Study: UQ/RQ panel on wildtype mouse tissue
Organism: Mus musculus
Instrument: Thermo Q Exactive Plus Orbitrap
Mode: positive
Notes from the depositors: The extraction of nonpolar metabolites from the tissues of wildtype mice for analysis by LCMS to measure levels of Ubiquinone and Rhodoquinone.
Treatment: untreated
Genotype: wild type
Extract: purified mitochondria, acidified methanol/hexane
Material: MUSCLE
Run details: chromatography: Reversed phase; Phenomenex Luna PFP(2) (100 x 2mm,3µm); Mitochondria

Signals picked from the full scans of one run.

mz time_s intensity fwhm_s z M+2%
684.260 25 3.3e5 5 - -
761.151 26 7.5e4 3 1 -
723.187 26 2.0e5 2 1 10
769.193 26 1.4e5 2 1 10
715.208 26 8.5e4 4 - -
729.207 26 6.4e4 4 1 -
739.159 27 3.4e5 3 1 16
709.200 27 2.3e5 3 1 -
689.211 27 1.9e5 5 1 -
864.320 27 1.4e5 3 1 12
759.159 27 1.3e5 4 1 -
707.221 27 3.8e5 4 1 -
685.249 27 1.8e5 3 1 -
775.132 27 5.8e4 4 - -
614.182 27 8.4e4 3 2 -
875.270 27 8.2e4 3 1 -
622.169 27 7.9e4 3 2 -
704.217 27 1.7e5 3 2 -
705.200 27 5.0e4 3 1 -
714.204 28 5.0e4 3 - -
702.267 29 1.5e6 3 1 -
788.618 29 2.4e5 2 1 -
815.702 29 1.8e5 2 1 19
758.570 29 1.8e5 2 1 -
902.754 29 1.1e5 2 1 12
883.258 29 9.3e4 3 2 -
886.762 29 8.1e4 2 1 30
787.592 29 6.4e4 2 - -
875.771 29 5.5e4 3 - -
746.592 29 5.3e4 3 1 -
806.570 29 1.1e6 2 1 24
760.585 29 4.3e5 3 1 -
734.570 29 3.8e5 2 1 13
928.773 29 2.7e5 2 1 18
782.571 29 2.3e5 2 1 -
762.601 29 2.3e5 2 1 -
834.601 29 2.1e5 2 1 -
900.742 29 1.9e5 2 1 -
792.557 29 1.6e5 4 1 -
786.601 29 1.4e5 3 - -
954.788 29 1.1e5 2 1 27
810.596 29 1.1e5 3 1 -
784.586 29 9.7e4 2 1 -
813.682 29 8.7e4 3 1 -
732.553 29 7.7e4 3 1 -
872.718 29 7.5e4 2 1 -
926.758 29 7.2e4 2 1 -
858.704 29 6.5e4 2 1 -
832.582 29 6.4e4 2 1 -
812.493 29 6.0e4 2 - -
874.740 29 5.8e4 2 - -
716.298 29 5.6e4 1 1 -
712.200 29 2.4e5 3 2 -
828.548 29 5.1e4 3 1 -
600.231 29 5.0e4 1 - -
861.242 30 1.5e5 1 - -
787.243 30 7.4e4 1 1 -
660.214 30 6.3e4 1 - -
603.205 30 3.6e6 1 1 11
765.259 30 3.3e5 1 1 -
839.262 30 1.7e5 1 - -
625.189 30 6.3e4 1 - -
693.178 30 1.5e6 1 1 -
661.238 30 1.2e6 1 1 19
677.205 30 9.3e5 1 1 17
617.221 30 6.1e5 1 - -
720.295 30 3.6e5 1 1 22
801.309 30 1.9e5 1 1 15
747.097 30 1.5e5 1 - -
823.291 30 1.4e5 1 1 26
683.225 30 1.1e5 1 - -
691.181 30 9.8e4 1 1 -
671.119 30 6.9e4 1 - -
629.207 30 6.1e4 1 1 -
899.337 30 7.6e5 1 1 24
841.301 30 3.1e5 1 1 -
618.232 30 2.1e5 2 - -
931.274 30 1.3e5 1 - -
667.239 30 1.1e5 1 1 -
696.265 30 8.7e4 1 - -
635.142 30 7.7e4 2 1 -
696.755 30 7.7e4 1 - -
818.318 30 7.5e4 1 - -
827.175 30 6.4e4 0 - -
818.808 30 5.7e4 0 2 -
933.285 30 5.0e4 1 - -
737.285 31 1.3e7 2 1 20
639.257 31 3.0e6 1 1 15
753.251 31 1.4e6 2 1 22
615.228 31 9.1e5 1 2 -
737.785 31 2.8e5 2 1 8
815.305 31 1.5e5 1 1 -
737.011 31 1.0e5 2 2 -
958.391 31 6.6e4 1 1 -
757.246 31 5.8e4 2 - -
877.355 31 7.1e5 1 1 26
773.219 31 3.9e5 2 1 -
767.221 31 1.5e5 1 1 -
737.559 31 8.8e4 2 - -
681.222 31 6.5e4 2 - -
919.317 31 5.7e4 1 1 -
864.324 31 5.6e4 1 2 -
857.829 31 5.4e4 1 - -
975.383 31 5.9e6 1 1 30
734.276 31 1.2e6 1 2 -
623.214 31 3.3e5 1 2 -
991.352 31 2.3e5 2 - -
843.284 31 2.3e5 1 1 -
607.242 31 2.0e5 1 2 -
972.376 31 1.6e5 1 2 -
636.328 31 9.5e4 2 1 18
915.391 31 7.2e4 1 2 -
715.303 31 1.1e7 1 1 20
953.401 31 3.2e6 1 1 28
769.222 31 2.4e6 2 1 42
953.902 31 3.6e5 1 1 -
853.326 31 3.5e5 1 2 -
834.355 31 3.5e5 1 2 -
964.390 31 3.2e5 1 2 -
845.346 31 2.7e5 1 2 -
742.267 31 1.7e5 1 2 -
726.290 31 1.6e5 1 2 -
608.238 31 1.5e5 1 2 -
886.361 31 8.7e4 1 2 -
715.041 31 8.2e4 1 - -
715.565 31 7.3e4 1 - -
715.513 31 6.2e4 1 - -
625.202 31 5.4e4 1 - -
667.733 31 5.2e4 2 2 -
715.099 31 5.0e4 1 - -
856.336 31 1.7e5 1 2 -
992.355 31 1.0e5 1 1 30
618.734 31 7.8e4 2 - -
737.068 31 7.6e4 2 - -
997.365 32 1.4e5 2 1 23
823.143 32 8.6e4 1 1 46
759.267 32 3.5e5 2 1 22
791.204 32 3.1e5 1 1 42
827.179 32 8.8e4 1 1 67
795.201 32 5.8e4 1 1 -
775.230 32 2.2e5 3 1 23
603.205 32 1.6e6 2 1 11
797.213 33 7.5e4 1 1 20
625.187 33 1.0e5 1 1 -
608.241 34 1.2e5 2 1 -
647.367 42 7.0e4 2 1 12
768.538 53 1.2e7 2 1 13
751.512 53 3.6e6 2 1 13
773.492 53 2.2e6 2 1 13
796.568 53 6.6e5 2 1 15
789.467 53 2.2e5 2 - -
768.829 53 8.8e4 2 1 -
768.247 53 7.8e4 2 - -
768.771 53 6.1e4 2 - -
768.305 53 5.5e4 2 - -
824.599 53 5.0e4 2 1 18
688.579 53 5.0e4 2 1 -
790.450 54 9.4e4 2 - -
620.438 58 7.4e4 2 1 9
732.549 60 5.4e4 4 - -
688.520 62 6.6e4 3 1 12
644.495 64 9.9e4 4 - -
600.469 66 9.2e4 4 1 -
746.566 69 5.2e4 3 - -
658.511 70 9.2e4 6 1 13
702.537 71 6.3e4 5 1 19
614.485 72 1.5e5 5 1 -
793.559 81 1.5e5 75 - -
716.553 82 7.1e4 3 1 30
792.555 82 2.9e5 77 - -
672.527 85 9.4e4 3 1 -
628.499 88 1.2e5 4 1 10
730.570 97 5.7e4 4 1 -
686.542 101 6.8e4 4 1 18
642.516 105 8.3e4 3 1 -
806.570 157 1.5e5 7 1 -
619.500 157 1.4e5 4 - -
782.569 158 7.0e4 6 1 -
760.586 235 3.1e5 8 1 -
734.571 235 2.3e5 6 1 -
788.621 235 1.8e5 9 1 -
782.569 235 1.8e5 4 1 -
834.602 235 1.6e5 6 1 -
762.605 235 1.5e5 4 1 -
758.571 235 1.3e5 5 1 -
675.567 235 8.1e4 3 1 -
756.553 235 6.4e4 4 1 -
830.562 235 5.1e4 4 1 -
806.570 236 3.0e5 5 1 -
808.584 236 1.6e5 5 1 -
928.775 236 1.6e5 12 1 22
810.599 236 1.3e5 4 1 -
900.744 236 1.1e5 11 1 -
786.604 236 1.0e5 6 1 -
784.585 236 8.6e4 5 1 -
954.790 236 7.5e4 11 1 23
732.557 236 6.7e4 33 - -
815.703 236 6.0e4 14 1 16
872.724 236 5.0e4 11 1 -
790.557 238 7.0e4 188 - -
